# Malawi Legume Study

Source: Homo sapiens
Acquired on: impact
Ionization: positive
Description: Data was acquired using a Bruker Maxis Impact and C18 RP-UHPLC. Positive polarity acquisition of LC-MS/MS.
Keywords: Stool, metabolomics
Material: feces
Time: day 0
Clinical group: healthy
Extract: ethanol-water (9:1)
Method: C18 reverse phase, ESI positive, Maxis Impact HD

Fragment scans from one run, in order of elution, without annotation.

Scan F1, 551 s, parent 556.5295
556.536 (100)
538.514 (69)
539.522 (57)
270.279 (46)
252.269 (27)
288.288 (16)
312.294 (16)
520.510 (15)
240.265 (15)
521.513 (14)
553.327 (13)
344.767 (10)
184.893 (10)
218.920 (10)
554.367 (9)
269.271 (9)
471.318 (9)
284.298 (8)
464.190 (8)
553.631 (8)
254.281 (8)
502.532 (8)
154.975 (8)
469.752 (7)
540.524 (7)
256.943 (7)
296.271 (7)
554.883 (7)

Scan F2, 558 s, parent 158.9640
90.976 (100)
91.980 (12)
116.050 (5)

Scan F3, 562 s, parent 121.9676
121.965 (100)
93.056 (8)

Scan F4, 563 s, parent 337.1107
184.886 (100)
111.118 (68)
169.040 (57)
281.129 (55)
319.217 (55)
152.005 (43)
313.128 (43)
80.950 (32)
172.088 (32)
317.202 (30)
269.077 (29)

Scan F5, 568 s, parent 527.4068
527.404 (100)
327.226 (37)
250.256 (34)
245.151 (26)
506.493 (22)
328.227 (15)
251.257 (14)
90.977 (12)
320.889 (11)
507.500 (11)
282.276 (10)
190.908 (8)
362.101 (7)
525.342 (7)
317.216 (7)
327.165 (7)
250.294 (6)
484.991 (6)
509.225 (6)
524.338 (6)
191.026 (6)
225.218 (6)
264.136 (5)
264.267 (5)
316.227 (5)
135.115 (5)
191.904 (5)
461.039 (5)

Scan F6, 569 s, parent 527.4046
527.408 (100)
327.229 (38)
506.492 (18)
245.150 (18)
328.234 (14)
507.501 (9)
250.248 (5)
190.900 (4)
270.281 (4)
283.285 (3)
226.944 (3)
288.291 (3)
152.074 (3)
507.448 (3)
184.894 (2)
227.023 (2)
525.838 (2)
141.167 (2)
253.921 (2)
264.264 (2)
469.280 (2)
133.088 (2)
191.012 (2)
245.186 (2)
449.247 (2)
524.941 (2)
251.251 (2)
162.899 (2)

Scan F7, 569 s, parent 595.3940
527.403 (100)
592.529 (54)
528.412 (31)
245.149 (27)
593.531 (17)
327.220 (13)
343.161 (10)
188.993 (8)
312.299 (8)
184.889 (7)
328.239 (6)
162.904 (6)
549.248 (6)
141.162 (5)
537.582 (5)
529.379 (5)
345.247 (5)
593.309 (5)
264.235 (5)
593.471 (5)
232.908 (4)
123.093 (4)
504.915 (4)
527.279 (4)
593.584 (4)

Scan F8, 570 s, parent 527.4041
527.402 (100)
327.227 (67)
245.150 (44)
327.194 (23)
525.364 (19)
162.906 (17)
506.487 (17)
146.911 (12)
416.895 (11)
452.263 (10)
508.507 (10)
124.114 (9)
250.251 (9)
289.183 (8)
400.986 (8)
333.199 (8)
329.233 (7)
344.138 (7)
347.192 (7)
525.436 (7)
246.162 (7)
241.930 (7)
273.184 (6)
329.156 (6)
510.505 (6)
525.251 (6)
509.526 (6)
236.245 (6)

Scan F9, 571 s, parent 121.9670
121.967 (100)
122.097 (13)
122.043 (5)

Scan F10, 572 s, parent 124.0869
124.087 (100)
83.057 (3)

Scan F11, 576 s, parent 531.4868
531.484 (100)
226.949 (36)
90.976 (9)
158.964 (8)
184.890 (3)
227.956 (2)
205.091 (2)
465.165 (2)
283.250 (2)
394.791 (2)
490.969 (2)
291.807 (1)
462.853 (1)
465.975 (1)
529.401 (1)

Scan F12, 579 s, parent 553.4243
550.630 (100)
551.635 (37)
298.344 (11)
553.421 (8)
216.924 (6)

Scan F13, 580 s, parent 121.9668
121.966 (100)
122.098 (48)
122.069 (16)
120.964 (11)

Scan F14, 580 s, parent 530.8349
226.952 (100)
158.965 (48)
362.923 (14)
227.954 (12)
90.973 (11)
200.948 (8)
190.903 (6)
457.241 (6)
462.964 (5)
204.079 (5)
220.960 (5)
379.280 (5)
321.144 (5)
360.950 (5)
511.365 (5)
226.839 (4)
197.030 (4)

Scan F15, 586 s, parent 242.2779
85.101 (100)
239.056 (72)
134.981 (60)
184.884 (44)
172.963 (42)
175.998 (36)
201.065 (36)

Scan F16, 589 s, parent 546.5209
264.268 (100)
282.277 (61)
265.278 (46)
298.345 (38)
546.516 (33)
262.250 (32)
283.296 (32)
317.898 (27)
345.238 (27)
125.133 (22)
299.348 (21)
151.108 (20)
208.893 (20)
343.221 (19)
361.324 (17)
456.844 (16)
481.131 (16)
543.264 (16)
158.958 (16)
152.962 (14)
226.949 (14)
296.903 (14)
316.847 (14)
516.526 (14)
543.420 (14)
544.265 (14)
503.007 (13)
507.991 (13)

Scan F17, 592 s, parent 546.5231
264.269 (100)
546.531 (89)
265.277 (56)
90.976 (36)
298.343 (32)
252.280 (21)
296.354 (19)
528.510 (16)
226.954 (15)
195.949 (14)
295.902 (13)
335.885 (13)
413.230 (12)
234.224 (12)
477.028 (11)
135.001 (11)
252.228 (11)
343.207 (11)
242.928 (10)
377.020 (10)
476.220 (10)
478.167 (10)
106.950 (10)
283.287 (10)
306.298 (10)
344.032 (10)
175.939 (9)
256.953 (9)

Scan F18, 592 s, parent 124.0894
124.087 (100)
83.059 (1)
96.046 (1)

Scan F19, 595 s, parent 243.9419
242.284 (100)
107.964 (23)
90.980 (16)
85.101 (12)
184.985 (9)
216.133 (6)
131.045 (6)
129.089 (6)
235.915 (6)
202.117 (5)
219.050 (5)
182.896 (5)
241.791 (4)
230.891 (4)

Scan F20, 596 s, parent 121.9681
121.966 (100)

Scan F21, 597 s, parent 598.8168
226.951 (100)
362.926 (34)
90.977 (31)
158.963 (17)
294.937 (12)
430.915 (9)
97.106 (8)
596.397 (8)
596.485 (8)
363.929 (8)
366.906 (7)
465.010 (7)
259.888 (6)
461.215 (6)
328.987 (6)
294.875 (6)
579.478 (6)
233.076 (5)
257.979 (5)
461.023 (5)
462.908 (5)
109.101 (5)
199.094 (5)
297.985 (5)
411.931 (5)
528.986 (5)
368.937 (4)
466.238 (4)

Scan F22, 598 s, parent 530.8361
226.952 (100)
158.963 (27)
90.974 (8)
362.926 (6)
245.115 (6)
135.005 (5)
256.960 (5)
465.228 (5)
226.902 (5)
323.814 (4)
326.879 (4)
436.931 (4)

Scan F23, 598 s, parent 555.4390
555.434 (100)
327.225 (27)
552.633 (25)
226.950 (20)
216.923 (14)
273.181 (13)
352.901 (13)
534.523 (12)
87.043 (12)
264.275 (11)
553.856 (9)
328.228 (8)
158.960 (8)
551.636 (8)
553.360 (7)
516.528 (7)
535.530 (6)
553.278 (6)
299.192 (6)
337.113 (6)
264.249 (5)
284.916 (5)
420.849 (5)
282.987 (5)
350.869 (5)
548.553 (5)
223.090 (5)
393.052 (5)

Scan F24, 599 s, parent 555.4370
555.436 (100)
327.231 (34)
273.180 (24)
552.633 (12)
216.924 (9)
158.968 (7)
534.527 (5)
328.234 (5)
278.285 (5)
90.976 (4)
553.645 (4)
264.268 (4)
226.953 (4)
274.175 (3)
553.366 (3)
553.408 (3)
354.897 (3)
299.195 (3)
371.164 (3)
484.982 (3)
168.016 (2)
211.037 (2)
249.057 (2)
532.761 (2)
308.827 (2)
362.922 (2)
553.024 (2)
329.246 (2)

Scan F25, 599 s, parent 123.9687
83.063 (100)
107.059 (94)

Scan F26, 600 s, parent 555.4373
555.437 (100)
327.227 (30)
273.179 (19)
328.231 (11)
552.637 (6)
274.183 (5)
90.976 (3)
553.343 (2)
422.973 (2)
551.625 (2)
282.272 (2)
327.148 (2)
362.918 (2)
264.247 (2)
535.543 (2)
265.266 (2)
299.352 (1)
299.194 (1)
516.523 (1)
216.923 (1)
275.923 (1)
328.160 (1)
226.954 (1)
365.005 (1)
534.529 (1)
552.878 (1)
532.007 (1)
552.563 (1)

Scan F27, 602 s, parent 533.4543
226.949 (100)
533.460 (80)
158.962 (27)
531.379 (25)
305.244 (11)
227.943 (11)
519.474 (11)
326.805 (10)
352.244 (10)
194.126 (10)
463.893 (9)
90.975 (9)
135.003 (8)
230.833 (8)
233.024 (8)
291.243 (8)
531.434 (8)
531.498 (8)
195.970 (8)
203.179 (8)
466.019 (8)
132.982 (7)
149.130 (7)
162.998 (7)
379.160 (7)
95.085 (7)
181.046 (7)
181.147 (7)

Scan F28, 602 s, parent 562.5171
562.514 (100)
559.465 (23)
559.519 (22)
158.963 (19)
226.954 (19)
560.483 (16)
90.975 (6)
294.939 (5)
559.384 (5)
165.128 (4)
560.430 (4)
263.234 (4)
245.226 (4)
519.089 (4)
97.108 (3)
282.283 (3)
560.316 (3)
559.307 (3)
560.371 (3)
496.597 (2)
111.072 (2)
127.116 (2)
197.153 (2)
122.938 (2)
326.940 (2)
359.178 (2)
425.217 (2)
499.001 (2)

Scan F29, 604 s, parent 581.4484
581.453 (100)
299.192 (38)
579.672 (18)
328.231 (17)
195.967 (17)
303.227 (16)
578.658 (15)
226.954 (13)
90.976 (13)
327.221 (13)
579.352 (12)
233.019 (11)
343.174 (10)
342.851 (10)
472.981 (9)
236.239 (9)
301.221 (9)
125.085 (8)
278.290 (8)
117.960 (8)
158.953 (8)
252.976 (8)
281.188 (8)
320.167 (8)
389.245 (8)
511.006 (8)
516.107 (8)
207.059 (8)

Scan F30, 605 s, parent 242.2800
242.284 (100)
107.964 (8)
112.074 (6)
127.044 (6)
217.997 (4)

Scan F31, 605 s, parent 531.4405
226.950 (100)
158.965 (56)
90.976 (24)
362.930 (17)
264.269 (16)
123.080 (10)
529.395 (10)
397.189 (10)
282.295 (8)
322.953 (8)
135.000 (8)
79.052 (8)
158.927 (8)
209.911 (8)
181.082 (7)
529.338 (7)
138.903 (6)
320.866 (6)
229.121 (6)
215.992 (6)
195.970 (5)
230.969 (5)
306.006 (5)
331.953 (5)
445.968 (5)
294.938 (5)
529.299 (5)

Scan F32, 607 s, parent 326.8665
90.975 (100)
158.966 (43)
190.969 (8)
260.938 (6)
120.991 (6)
158.895 (6)
233.904 (5)
279.908 (5)
283.161 (5)
87.974 (5)
159.975 (5)
261.892 (5)
325.199 (4)

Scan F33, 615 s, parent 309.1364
90.974 (100)
307.220 (59)
126.973 (55)
253.117 (55)
107.048 (47)
226.109 (47)
107.965 (45)
140.964 (41)
213.985 (35)
80.947 (33)

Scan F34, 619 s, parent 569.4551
226.951 (100)
158.963 (46)
362.931 (35)
569.451 (24)
363.924 (22)
313.211 (17)
327.228 (15)
430.926 (9)
226.918 (8)
287.201 (8)
301.177 (7)
295.918 (7)
404.920 (7)
181.983 (6)
300.306 (6)
548.573 (6)
233.030 (6)
203.063 (6)
567.365 (6)
158.022 (5)
282.287 (5)
107.963 (5)
319.153 (5)
567.856 (5)
314.239 (5)
331.944 (5)
367.187 (5)
503.327 (5)

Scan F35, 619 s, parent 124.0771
83.057 (100)
107.061 (34)
84.044 (27)
82.936 (23)

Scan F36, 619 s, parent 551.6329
551.631 (100)
298.344 (32)
399.960 (7)
548.463 (6)
283.270 (6)
158.986 (6)
283.000 (6)
351.151 (6)
165.166 (5)
200.937 (5)
485.093 (5)
249.063 (4)
265.251 (4)
299.354 (4)
271.305 (4)
418.938 (4)
510.975 (4)
350.997 (4)
530.843 (4)
214.925 (4)
252.241 (4)
252.972 (4)
285.688 (4)
294.942 (4)
469.254 (4)
295.878 (4)
378.997 (4)
530.336 (4)

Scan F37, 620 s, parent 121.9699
121.967 (100)
122.100 (13)
122.013 (9)

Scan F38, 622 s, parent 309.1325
309.132 (100)
90.976 (11)
268.313 (10)
282.056 (9)
174.936 (8)
262.765 (7)
181.078 (7)
307.195 (6)
263.956 (6)
252.065 (5)
140.963 (5)
243.127 (5)
192.138 (5)
289.127 (5)
240.898 (4)
262.885 (4)
174.016 (4)
240.975 (4)

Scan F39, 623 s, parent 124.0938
114.059 (100)
83.059 (89)
84.046 (38)

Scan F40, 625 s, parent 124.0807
115.965 (100)
84.055 (93)
83.061 (70)

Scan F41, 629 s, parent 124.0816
83.061 (100)
82.063 (42)
84.054 (25)

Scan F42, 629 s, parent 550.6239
550.630 (100)
298.347 (13)
264.267 (6)
226.950 (4)
265.270 (3)
548.536 (3)
90.972 (2)
345.239 (2)
480.178 (2)
548.340 (2)
176.151 (2)
369.145 (2)
430.289 (2)
124.041 (2)
282.272 (2)
308.911 (2)
511.054 (2)
280.883 (1)
323.317 (1)
346.246 (1)
101.070 (1)
345.106 (1)
311.930 (1)
95.045 (1)
208.107 (1)
311.306 (1)
333.939 (1)
548.587 (1)
